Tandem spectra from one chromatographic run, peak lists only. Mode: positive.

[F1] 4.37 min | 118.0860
data <- data.frame(moz = c(118.087, 109.021),
  y = c(100, 16))

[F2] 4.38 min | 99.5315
data <- data.frame(moz = c(99.532, 97.509, 88.023, 86.317),
  y = c(100, 74, 84, 8))

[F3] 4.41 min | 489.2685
data <- data.frame(moz = c(471.300, 471.260, 471.192, 457.250, 453.261, 422.146, 317.172, 294.086, 277.125, 273.063, 265.133, 245.132, 227.128, 206.168, 197.116, 193.126, 179.072, 174.104, 135.110, 135.083, 135.059, 121.106),
  y = c(39, 100, 32, 34, 32, 59, 32, 34, 39, 36, 37, 61, 60, 38, 35, 37, 43, 38, 35, 40, 32, 36))

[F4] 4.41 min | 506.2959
data <- data.frame(moz = c(504.275, 503.478, 471.254, 446.194, 431.246, 301.168, 293.138, 289.146, 247.144, 245.134, 227.913, 227.166, 227.129, 187.115, 181.119, 171.100, 167.109, 167.070, 140.071, 125.094, 119.050, 109.065),
  y = c(27, 25, 34, 30, 27, 35, 30, 28, 26, 100, 26, 25, 82, 26, 28, 25, 34, 32, 35, 25, 26, 32))

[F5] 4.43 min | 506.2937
data <- data.frame(moz = c(479.157, 473.266, 453.255, 439.200, 335.146, 327.213, 321.207, 315.231, 304.926, 303.162, 293.132, 283.144, 251.125, 245.141, 237.155, 227.133, 225.122, 204.016, 172.105, 159.112, 111.042, 99.044),
  y = c(54, 50, 58, 53, 69, 75, 55, 50, 56, 52, 74, 53, 58, 51, 56, 100, 64, 50, 59, 51, 55, 54))

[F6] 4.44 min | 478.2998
data <- data.frame(moz = c(478.295, 463.268, 444.262, 443.314, 443.265, 425.154, 382.181, 366.109, 314.170, 289.167, 245.135, 243.122, 231.090, 217.149, 201.085, 182.089, 177.123, 167.099, 156.075, 149.130, 132.054, 113.096),
  y = c(100, 61, 51, 54, 85, 60, 54, 75, 63, 57, 55, 51, 67, 57, 53, 59, 63, 74, 66, 56, 53, 50))

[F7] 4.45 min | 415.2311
data <- data.frame(moz = c(415.236, 413.237, 413.173, 408.848, 379.247, 361.239, 335.227, 270.112, 230.124, 227.131, 205.131, 189.114, 175.111, 154.117, 149.104, 143.104, 127.110, 125.098, 107.083, 97.101, 96.054, 90.977),
  y = c(100, 28, 27, 30, 48, 41, 35, 26, 28, 32, 39, 31, 28, 35, 27, 26, 27, 34, 31, 29, 42, 27))

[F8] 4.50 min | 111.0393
data <- data.frame(moz = c(100.006, 99.013, 97.029, 96.007, 88.021, 87.006, 82.021),
  y = c(6, 30, 69, 35, 100, 72, 38))

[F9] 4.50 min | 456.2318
data <- data.frame(moz = c(456.228, 441.265, 401.262, 335.059, 329.064, 285.128, 282.105, 267.153, 260.200, 249.079, 242.246, 238.099, 209.154, 203.112, 181.089, 146.107, 139.111, 131.082, 124.082, 121.056, 107.048, 95.090),
  y = c(100, 56, 49, 49, 49, 56, 57, 58, 56, 58, 64, 53, 45, 46, 70, 56, 43, 70, 62, 59, 56, 47))

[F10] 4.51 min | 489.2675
data <- data.frame(moz = c(477.292, 475.244, 471.296, 471.251, 466.140, 453.245, 452.303, 375.206, 355.173, 303.193, 301.166, 293.224, 283.181, 267.163, 245.139, 239.088, 191.106, 189.051, 168.105, 167.117, 142.147, 119.091),
  y = c(61, 55, 54, 97, 56, 100, 52, 55, 55, 53, 96, 56, 52, 57, 81, 52, 57, 56, 50, 56, 67, 61))

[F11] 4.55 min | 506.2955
data <- data.frame(moz = c(506.303, 472.269, 471.265, 471.225, 454.269, 453.258, 438.209, 435.239, 412.280, 311.908, 283.154, 245.141, 235.081, 229.136, 227.127, 203.120, 197.133, 191.114, 181.116, 171.100, 161.102, 95.082),
  y = c(47, 35, 100, 32, 27, 61, 30, 27, 32, 34, 34, 34, 30, 29, 74, 35, 32, 33, 27, 33, 62, 28))

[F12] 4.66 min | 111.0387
data <- data.frame(moz = c(99.009, 96.012, 87.005, 79.017),
  y = c(72, 88, 75, 100))

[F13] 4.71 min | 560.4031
data <- data.frame(moz = c(529.137, 507.366, 471.175, 445.265, 433.333, 381.253, 345.170, 337.176, 321.174, 306.852, 303.162, 277.178, 217.161, 217.099, 216.140, 213.114, 208.131, 189.130, 167.070, 144.090, 133.063, 85.064),
  y = c(99, 68, 72, 69, 67, 68, 84, 75, 72, 81, 100, 89, 76, 65, 89, 68, 89, 99, 64, 75, 79, 73))

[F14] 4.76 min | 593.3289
data <- data.frame(moz = c(591.349, 591.306, 555.360, 456.274, 436.891, 421.273, 399.155, 398.226, 392.215, 371.232, 365.273, 321.125, 277.158, 265.100, 238.115, 225.131, 217.088, 150.108, 148.117, 143.104, 135.114, 129.865),
  y = c(81, 94, 81, 78, 81, 76, 82, 82, 89, 85, 100, 88, 79, 93, 86, 88, 76, 92, 85, 75, 78, 86))

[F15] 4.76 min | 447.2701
data <- data.frame(moz = c(447.274, 445.111, 430.248, 428.135, 411.138, 401.155, 389.162, 387.188, 320.196, 279.234, 277.147, 269.126, 221.184, 217.139, 205.128, 201.147, 182.900, 161.104, 159.084, 135.124, 133.059, 99.118),
  y = c(89, 58, 77, 82, 80, 76, 97, 58, 58, 65, 59, 56, 99, 59, 73, 72, 100, 61, 92, 62, 57, 91))

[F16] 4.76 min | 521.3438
data <- data.frame(moz = c(519.755, 519.653, 519.296, 519.161, 508.029, 503.297, 476.146, 454.123, 453.306, 443.167, 388.248, 347.138, 331.043, 283.981, 271.168, 265.181, 239.085, 221.160, 217.041, 211.151, 186.984, 95.082),
  y = c(55, 71, 100, 55, 55, 66, 58, 80, 57, 58, 55, 62, 58, 83, 57, 54, 57, 64, 54, 67, 67, 71))

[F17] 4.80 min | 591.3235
data <- data.frame(moz = c(555.219, 547.298, 521.347, 507.357, 415.218, 396.862, 369.223, 335.204, 335.179, 323.140, 317.172, 296.097, 285.131, 227.127, 225.086, 220.936, 209.154, 190.126, 185.132, 165.090, 123.045, 91.042),
  y = c(61, 61, 60, 70, 78, 61, 64, 64, 59, 55, 62, 59, 57, 100, 59, 62, 67, 56, 56, 60, 62, 61))

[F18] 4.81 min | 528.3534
data <- data.frame(moz = c(526.317, 525.321, 484.375, 475.261, 455.204, 398.972, 337.202, 336.089, 325.206, 311.252, 288.900, 283.067, 248.095, 209.243, 207.129, 204.144, 175.083, 167.122, 153.089, 127.114, 121.058, 95.057),
  y = c(75, 78, 97, 72, 82, 75, 89, 74, 81, 82, 81, 87, 69, 74, 78, 74, 94, 71, 81, 78, 67, 100))

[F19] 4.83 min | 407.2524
data <- data.frame(moz = c(407.251, 405.254, 405.186, 391.227, 390.274, 389.130, 349.166, 343.259, 278.889, 256.042, 252.975, 235.173, 217.146, 189.111, 165.128, 149.096, 147.076, 139.083, 125.096, 121.102, 117.095, 95.086),
  y = c(100, 42, 35, 37, 36, 28, 30, 33, 26, 27, 33, 37, 33, 32, 29, 27, 34, 43, 58, 29, 42, 29))

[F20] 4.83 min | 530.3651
data <- data.frame(moz = c(522.286, 515.295, 496.357, 473.278, 444.277, 357.229, 320.690, 287.162, 275.133, 267.153, 221.154, 209.152, 195.006, 166.136, 164.065, 149.096, 143.106, 140.069, 125.097, 123.085, 107.091, 83.052),
  y = c(60, 60, 67, 65, 65, 100, 66, 70, 67, 66, 60, 59, 61, 59, 62, 71, 91, 75, 91, 95, 67, 78))

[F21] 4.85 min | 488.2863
data <- data.frame(moz = c(486.162, 417.783, 407.117, 385.090, 354.188, 345.185, 325.155, 306.184, 273.158, 241.204, 228.138, 223.139, 216.119, 209.116, 199.128, 164.108, 163.119, 160.114, 143.106, 135.117, 135.047, 106.071),
  y = c(51, 57, 53, 47, 47, 49, 61, 55, 46, 62, 46, 47, 52, 46, 55, 53, 49, 49, 52, 100, 52, 46))

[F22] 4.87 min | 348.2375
data <- data.frame(moz = c(331.209, 314.207, 313.203, 306.250, 296.234, 288.198, 262.224, 242.989, 191.114, 190.119, 189.144, 189.115, 171.129, 171.108, 165.123, 153.089, 126.101, 125.094, 123.085, 121.099, 95.082, 93.067),
  y = c(50, 32, 100, 33, 28, 26, 38, 28, 28, 41, 27, 88, 27, 68, 28, 34, 27, 57, 27, 34, 32, 34))

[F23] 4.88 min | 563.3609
data <- data.frame(moz = c(561.340, 530.144, 515.048, 465.029, 411.275, 407.246, 387.207, 372.155, 364.206, 321.107, 305.168, 261.185, 231.154, 229.142, 212.783, 207.097, 204.107, 179.147, 149.130, 146.066, 127.114, 109.098),
  y = c(82, 84, 78, 81, 79, 100, 77, 73, 77, 82, 84, 71, 84, 85, 86, 82, 77, 85, 92, 74, 84, 81))

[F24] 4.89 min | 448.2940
data <- data.frame(moz = c(430.272, 414.257, 413.250, 360.264, 324.221, 321.977, 265.175, 263.129, 259.146, 245.156, 243.104, 242.067, 240.168, 227.130, 205.117, 189.114, 149.094, 140.069, 134.102, 133.067, 123.085, 121.036),
  y = c(41, 50, 100, 52, 43, 48, 52, 45, 45, 50, 42, 41, 45, 59, 47, 49, 45, 47, 45, 72, 40, 48))

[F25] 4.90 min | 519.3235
data <- data.frame(moz = c(519.328, 517.308, 507.483, 503.358, 461.238, 452.282, 449.273, 387.078, 363.220, 321.249, 315.164, 277.185, 276.976, 256.163, 255.161, 237.122, 235.133, 193.162, 177.054, 153.094, 135.082, 133.086),
  y = c(100, 33, 39, 30, 37, 29, 33, 31, 32, 31, 31, 33, 34, 36, 33, 32, 39, 33, 30, 39, 45, 34))

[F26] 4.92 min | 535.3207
data <- data.frame(moz = c(535.326, 533.296, 533.242, 526.990, 514.344, 469.106, 429.007, 385.144, 324.199, 319.200, 319.161, 227.130, 215.138, 195.101, 184.069, 157.092, 133.084, 132.115, 125.094, 121.104, 107.086, 99.046),
  y = c(33, 54, 34, 37, 35, 37, 45, 35, 42, 33, 33, 37, 37, 46, 100, 33, 44, 37, 45, 32, 42, 34))

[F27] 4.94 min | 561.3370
data <- data.frame(moz = c(559.372, 559.324, 559.294, 558.319, 524.331, 507.276, 491.220, 450.175, 445.279, 437.144, 377.261, 345.178, 310.204, 275.156, 268.197, 255.120, 247.134, 219.098, 213.015, 199.097, 156.174, 142.093),
  y = c(75, 100, 92, 76, 74, 75, 76, 75, 80, 87, 82, 72, 78, 72, 74, 72, 82, 72, 87, 89, 84, 97))

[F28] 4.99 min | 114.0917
data <- data.frame(moz = c(114.545, 114.091, 114.060, 113.075),
  y = c(9, 100, 17, 25))

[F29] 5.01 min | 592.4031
data <- data.frame(moz = c(558.362, 557.298, 521.351, 439.268, 418.255, 415.245, 403.244, 401.218, 369.262, 306.142, 300.203, 245.146, 228.174, 228.135, 227.127, 223.151, 205.083, 183.096, 171.101, 161.089, 125.103, 107.083),
  y = c(41, 66, 99, 46, 56, 46, 39, 56, 41, 39, 50, 100, 42, 54, 44, 54, 45, 41, 80, 39, 45, 41))

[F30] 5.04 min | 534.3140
data <- data.frame(moz = c(534.306, 531.325, 498.286, 405.234, 399.242, 337.169, 316.192, 310.113, 309.211, 308.198, 283.157, 259.088, 194.934, 169.080, 157.102, 149.062, 140.067, 125.096, 123.120, 107.098, 95.082, 85.068),
  y = c(65, 100, 46, 47, 48, 67, 58, 45, 48, 49, 56, 45, 44, 46, 50, 50, 53, 46, 48, 53, 44, 84))

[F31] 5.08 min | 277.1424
data <- data.frame(moz = c(277.143, 260.928, 259.200, 258.212, 244.087, 243.206, 233.128, 232.843, 231.126, 223.169, 221.110, 218.993, 206.877, 180.122, 179.102, 177.118, 169.192, 167.955, 127.109, 125.062, 123.116, 99.078),
  y = c(100, 16, 36, 25, 23, 22, 17, 19, 23, 16, 34, 23, 17, 39, 25, 30, 18, 32, 27, 22, 20, 21))

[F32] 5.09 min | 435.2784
data <- data.frame(moz = c(435.280, 433.272, 433.218, 411.154, 403.279, 399.234, 394.920, 389.149, 381.237, 358.172, 346.223, 337.191, 288.930, 243.091, 222.152, 173.134, 140.055, 139.051, 133.066, 129.055, 127.074, 121.034),
  y = c(100, 31, 28, 29, 32, 27, 25, 23, 30, 24, 26, 23, 41, 30, 25, 36, 32, 59, 32, 27, 31, 37))

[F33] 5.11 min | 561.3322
data <- data.frame(moz = c(561.340, 559.310, 527.319, 501.288, 499.418, 475.920, 461.759, 458.007, 386.241, 385.218, 369.190, 363.156, 293.214, 227.127, 224.094, 211.130, 197.124, 164.916, 162.074, 140.069, 130.083, 83.048),
  y = c(100, 45, 35, 34, 37, 39, 38, 36, 57, 51, 36, 46, 43, 40, 41, 34, 40, 41, 52, 34, 35, 34))

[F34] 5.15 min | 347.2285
data <- data.frame(moz = c(345.210, 336.035, 333.303, 333.260, 331.292, 330.891, 329.013, 313.223, 311.222, 306.104, 295.215, 292.197, 287.200, 285.074, 265.213, 246.107, 237.216, 220.103, 173.059, 165.098, 164.075, 111.120),
  y = c(30, 41, 37, 32, 41, 35, 32, 31, 29, 32, 30, 42, 100, 28, 30, 52, 30, 28, 33, 34, 29, 45))

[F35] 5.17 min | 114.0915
data <- data.frame(moz = c(114.091, 112.267),
  y = c(100, 19))

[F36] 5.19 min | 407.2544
data <- data.frame(moz = c(407.253, 389.240, 373.303, 371.247, 359.242, 332.198, 323.137, 266.124, 252.210, 245.145, 243.057, 233.183, 218.155, 191.139, 191.079, 189.166, 185.081, 181.103, 159.077, 139.059, 121.038, 97.068),
  y = c(74, 100, 25, 27, 30, 32, 32, 26, 30, 35, 32, 26, 40, 24, 34, 28, 36, 32, 27, 26, 33, 43))

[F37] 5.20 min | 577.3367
data <- data.frame(moz = c(577.337, 575.319, 563.338, 453.281, 441.223, 437.257, 405.270, 389.150, 380.217, 360.207, 312.737, 312.063, 311.196, 291.202, 230.148, 229.055, 209.116, 194.851, 182.129, 107.089, 99.080, 95.090),
  y = c(100, 43, 43, 45, 43, 45, 45, 38, 38, 42, 42, 55, 50, 47, 41, 38, 52, 49, 41, 40, 38, 47))

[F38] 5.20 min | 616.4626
data <- data.frame(moz = c(616.455, 613.305, 599.437, 597.380, 583.339, 581.252, 469.433, 447.265, 340.081, 327.163, 305.141, 278.089, 255.171, 233.217, 175.136, 167.106, 153.087, 149.094, 139.073, 133.093, 123.079, 97.027),
  y = c(99, 68, 100, 65, 88, 77, 73, 69, 64, 73, 68, 76, 65, 73, 77, 68, 73, 71, 65, 69, 63, 82))

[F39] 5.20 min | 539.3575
data <- data.frame(moz = c(537.308, 523.287, 508.760, 485.340, 392.845, 343.182, 327.184, 319.094, 265.162, 243.237, 236.947, 223.131, 213.128, 209.157, 209.059, 193.160, 141.128, 135.080, 125.100, 107.090, 101.063, 97.103),
  y = c(100, 51, 38, 52, 42, 34, 46, 34, 42, 35, 36, 39, 34, 35, 44, 36, 38, 46, 42, 45, 42, 35))

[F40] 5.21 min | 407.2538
data <- data.frame(moz = c(407.252, 405.198, 390.258, 389.252, 355.270, 325.206, 322.287, 321.299, 263.097, 259.178, 240.143, 239.974, 233.156, 199.080, 185.043, 183.136, 139.996, 133.063, 115.037, 97.064, 95.047, 89.065),
  y = c(100, 10, 11, 35, 14, 16, 14, 11, 9, 11, 11, 9, 9, 11, 12, 11, 10, 12, 13, 9, 11, 12))

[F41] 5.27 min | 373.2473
data <- data.frame(moz = c(373.250, 373.244, 371.270, 362.376, 356.249, 331.115, 327.213, 313.214, 277.211, 276.008, 261.115, 215.028, 212.091, 195.092, 173.114, 169.117, 153.050, 139.113, 136.077, 125.096, 95.086, 81.069),
  y = c(36, 30, 37, 38, 30, 33, 37, 100, 51, 29, 30, 48, 41, 47, 59, 43, 53, 50, 34, 43, 57, 46))

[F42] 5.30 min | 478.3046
data <- data.frame(moz = c(463.277, 462.233, 461.042, 459.276, 443.255, 442.339, 442.305, 414.928, 398.277, 361.128, 273.173, 245.146, 231.139, 228.132, 227.129, 227.056, 189.124, 180.144, 175.123, 175.097, 173.129, 165.059),
  y = c(41, 38, 39, 36, 52, 43, 39, 37, 43, 37, 41, 43, 39, 39, 100, 43, 49, 47, 43, 38, 37, 40))

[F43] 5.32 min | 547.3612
data <- data.frame(moz = c(547.360, 544.349, 530.318, 519.778, 518.677, 509.343, 503.148, 501.228, 474.291, 430.289, 359.724, 355.135, 346.201, 321.210, 314.999, 302.218, 295.219, 229.142, 227.137, 187.082, 125.060, 120.102),
  y = c(100, 62, 42, 44, 44, 44, 47, 60, 39, 44, 68, 50, 39, 47, 48, 45, 43, 42, 42, 44, 41, 39))

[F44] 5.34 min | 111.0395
data <- data.frame(moz = c(111.040, 100.032, 97.027, 89.938, 88.022, 79.020),
  y = c(76, 65, 87, 15, 100, 91))

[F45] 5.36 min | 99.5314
data <- data.frame(moz = c(97.031, 88.032, 79.020),
  y = c(100, 86, 89))

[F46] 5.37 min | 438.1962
data <- data.frame(moz = c(438.195, 436.285, 435.297, 401.266, 392.219, 379.206, 375.218, 368.918, 343.680, 313.219, 276.087, 275.209, 249.748, 249.148, 214.087, 175.147, 163.073, 161.137, 123.039, 120.084, 119.087, 95.080),
  y = c(100, 28, 17, 15, 14, 14, 14, 13, 21, 13, 14, 15, 17, 13, 17, 20, 16, 16, 14, 15, 15, 17))

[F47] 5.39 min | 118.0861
data <- data.frame(moz = c(118.088, 88.877),
  y = c(100, 2))

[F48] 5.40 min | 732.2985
data <- data.frame(moz = c(729.434, 563.319, 547.322, 541.362, 421.224, 383.224, 379.202, 347.182, 337.151, 333.162, 325.139, 299.201, 295.133, 268.060, 209.116, 195.073, 178.060, 177.054, 145.063, 143.102, 140.069, 135.006),
  y = c(25, 20, 15, 14, 13, 13, 18, 18, 15, 13, 13, 12, 16, 13, 16, 18, 13, 100, 15, 12, 13, 17))

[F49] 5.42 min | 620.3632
data <- data.frame(moz = c(600.357, 586.430, 586.330, 585.332, 549.304, 503.304, 453.234, 429.246, 416.242, 415.237, 341.215, 321.164, 279.207, 251.173, 228.129, 227.125, 205.080, 189.070, 184.071, 177.054, 171.098, 91.055),
  y = c(49, 55, 100, 72, 51, 55, 48, 48, 80, 87, 58, 50, 67, 49, 63, 65, 49, 48, 51, 76, 48, 58))

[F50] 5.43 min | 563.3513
data <- data.frame(moz = c(563.354, 561.335, 560.332, 535.793, 529.357, 507.326, 503.308, 489.314, 424.408, 395.200, 388.236, 378.220, 354.233, 347.217, 318.309, 285.111, 282.181, 267.150, 219.101, 174.132, 135.075, 95.082),
  y = c(100, 60, 33, 34, 38, 33, 36, 32, 31, 31, 30, 33, 37, 30, 36, 33, 34, 38, 31, 36, 38, 40))

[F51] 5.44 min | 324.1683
data <- data.frame(moz = c(324.169, 292.154, 290.141, 269.121, 264.156, 259.165, 250.099, 241.121, 230.130, 211.081, 189.089, 187.109, 177.084, 176.081, 174.064, 170.072, 161.060, 158.188, 157.112, 151.078, 133.134, 131.087),
  y = c(100, 34, 31, 32, 33, 52, 30, 32, 32, 33, 30, 30, 50, 71, 36, 32, 46, 40, 32, 64, 46, 38))

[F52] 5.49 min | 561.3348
data <- data.frame(moz = c(561.341, 559.466, 559.379, 559.281, 545.310, 543.320, 533.330, 507.351, 475.140, 447.105, 382.652, 376.216, 337.155, 317.076, 287.189, 235.182, 200.150, 198.895, 171.113, 162.095, 145.101, 139.111),
  y = c(100, 39, 39, 30, 34, 31, 30, 34, 34, 32, 32, 34, 31, 30, 29, 32, 34, 34, 28, 32, 30, 38))

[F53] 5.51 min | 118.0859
data <- data.frame(moz = c(118.087, 109.526),
  y = c(100, 2))

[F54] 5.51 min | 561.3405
data <- data.frame(moz = c(561.346, 559.331, 544.340, 512.223, 506.350, 494.084, 471.330, 452.287, 435.243, 421.224, 399.242, 322.002, 305.256, 299.215, 279.234, 273.188, 261.182, 188.120, 159.112, 143.107, 141.095, 125.095),
  y = c(100, 76, 42, 47, 46, 55, 48, 41, 44, 40, 45, 43, 45, 47, 45, 55, 46, 47, 41, 51, 65, 47))

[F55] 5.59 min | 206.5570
data <- data.frame(moz = c(204.059, 197.013, 195.103, 195.046, 191.103, 189.062, 188.144, 179.001, 177.038, 161.996, 160.992, 106.035, 105.032),
  y = c(50, 36, 52, 52, 36, 39, 28, 40, 48, 29, 74, 44, 100))

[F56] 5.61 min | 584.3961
data <- data.frame(moz = c(581.379, 420.135, 355.289, 341.215, 337.105, 321.143, 315.127, 305.199, 301.213, 284.195, 273.185, 269.194, 199.142, 190.944, 175.112, 171.113, 169.050, 165.126, 143.109, 140.069, 135.082, 101.057),
  y = c(39, 39, 47, 45, 45, 52, 56, 40, 50, 100, 40, 43, 42, 46, 43, 52, 42, 43, 39, 37, 38, 42))

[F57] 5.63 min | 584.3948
data <- data.frame(moz = c(581.368, 570.684, 567.412, 551.300, 543.778, 359.174, 358.127, 339.125, 315.196, 309.182, 301.164, 289.190, 289.038, 285.191, 284.266, 284.188, 261.166, 193.106, 179.072, 167.104, 125.096, 118.086),
  y = c(36, 21, 20, 25, 21, 22, 24, 21, 22, 21, 24, 24, 27, 37, 21, 100, 27, 20, 23, 25, 23, 24))

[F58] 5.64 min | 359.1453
data <- data.frame(moz = c(357.277, 344.166, 343.128, 341.133, 327.173, 323.262, 323.120, 321.292, 313.198, 242.236, 239.168, 230.169, 190.955, 189.122, 166.095, 163.111, 163.074, 157.095, 151.120, 149.060, 139.083, 105.034),
  y = c(34, 48, 53, 100, 31, 35, 48, 43, 39, 42, 37, 47, 33, 32, 39, 35, 93, 29, 44, 36, 32, 33))

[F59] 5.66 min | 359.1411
data <- data.frame(moz = c(359.142, 343.156, 341.124, 323.183, 315.146, 281.134, 275.196, 229.160, 217.144, 203.125, 197.099, 195.139, 193.131, 189.127, 163.075, 154.136, 133.104, 132.102, 123.112, 115.073, 105.038, 91.053),
  y = c(37, 46, 54, 40, 44, 49, 34, 49, 84, 41, 47, 37, 43, 34, 100, 54, 37, 39, 39, 34, 49, 46))

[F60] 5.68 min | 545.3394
data <- data.frame(moz = c(526.360, 504.167, 496.344, 493.306, 340.965, 338.133, 337.107, 289.177, 265.152, 259.171, 249.154, 245.140, 202.135, 193.120, 182.056, 167.109, 163.114, 155.108, 153.094, 139.108, 126.098, 123.107),
  y = c(47, 54, 56, 59, 45, 50, 100, 49, 69, 45, 58, 69, 53, 61, 49, 50, 53, 85, 50, 50, 59, 50))

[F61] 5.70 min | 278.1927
data <- data.frame(moz = c(263.239, 261.211, 189.869, 185.132, 179.086, 165.159, 163.111, 161.132, 150.030, 149.096, 140.031, 137.139, 109.096, 106.929, 105.068, 94.038, 93.065, 91.057),
  y = c(49, 59, 8, 53, 67, 67, 64, 55, 100, 50, 8, 80, 34, 26, 64, 50, 46, 67))

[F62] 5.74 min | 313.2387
data <- data.frame(moz = c(295.243, 295.234, 279.234, 277.209, 251.176, 212.238, 209.148, 187.126, 183.142, 173.121, 171.121, 149.083, 149.061, 147.120, 139.080, 125.098, 123.081, 119.086, 113.096, 109.100, 95.047, 93.069),
  y = c(53, 41, 41, 38, 59, 44, 40, 44, 51, 67, 39, 43, 100, 41, 47, 48, 46, 39, 44, 67, 47, 66))

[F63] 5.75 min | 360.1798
data <- data.frame(moz = c(358.312, 344.227, 343.149, 327.285, 305.284, 304.905, 300.268, 294.229, 229.154, 189.106, 187.069, 183.104, 165.131, 163.075, 163.040, 149.130, 121.099, 115.075, 105.032, 99.047, 97.105, 89.031),
  y = c(23, 24, 21, 21, 22, 16, 24, 27, 31, 37, 22, 21, 22, 100, 31, 27, 19, 18, 29, 37, 18, 36))

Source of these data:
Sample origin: Homo sapiens
MS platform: maXis
Treatment: personal products resumed
Material: skin swab, Arm
Method: C18 positive ESI, maXis Q-TOF
Time: week 8
Clinical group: healthy
Dataset: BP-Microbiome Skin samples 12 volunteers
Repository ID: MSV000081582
